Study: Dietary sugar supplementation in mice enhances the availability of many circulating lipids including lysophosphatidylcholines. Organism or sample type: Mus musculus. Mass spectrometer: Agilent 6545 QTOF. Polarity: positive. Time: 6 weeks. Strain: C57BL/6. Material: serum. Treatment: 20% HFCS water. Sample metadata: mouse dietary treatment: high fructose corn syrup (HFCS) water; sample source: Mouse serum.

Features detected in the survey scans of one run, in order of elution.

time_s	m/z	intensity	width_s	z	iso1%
1435	478.4	4.4e2	8	-	-
1435	982.9	5.6e2	10	-	-
1436	1036.9	7.6e2	8	1	96
1436	1364.1	6.0e2	3	1	104
1436	1424.4	4.7e2	5	1	135
1436	303.2	8.6e2	4	-	-
1436	709.5	6.6e2	3	1	64
1436	221.2	4.9e2	2	-	-
1436	1000.9	3.2e2	4	-	-
1437	203.2	9.0e2	4	-	-
1437	283.3	6.9e2	5	-	-
1437	386.4	5.3e2	3	-	-
1437	205.2	4.8e2	3	-	-
1437	940.8	4.4e2	6	-	-
1437	261.3	4.4e2	2	-	-
1437	207.2	4.3e2	3	-	-
1437	1039.9	3.8e2	2	-	-
1437	855.7	1.4e3	3	1	57
1437	964.8	4.6e2	7	1	61
1437	748.5	3.8e2	71	-	-
1438	897.7	8.4e2	6	1	61
1439	860.8	3.5e2	4	-	-
1440	907.8	1.1e3	7	-	-
1440	605.5	9.6e2	6	-	-
1440	551.5	5.7e2	6	-	-
1440	990.9	4.7e2	7	-	-
1441	579.5	8.5e2	6	-	-
1441	859.8	5.5e2	5	-	-
1441	951.9	4.9e2	5	-	-
1442	943.8	1.4e3	6	-	-
1442	885.8	3.6e2	5	-	-
1442	283.3	5.5e2	3	-	-
1443	235.2	5.6e2	5	-	-
1443	165.2	1.5e3	6	-	-
1443	271.2	4.0e2	4	-	-
1444	203.2	2.1e3	6	1	16
1444	217.2	2.0e3	6	1	26
1444	247.2	1.9e3	6	1	21
1444	219.2	1.7e3	6	-	-
1444	189.2	1.4e3	7	-	-
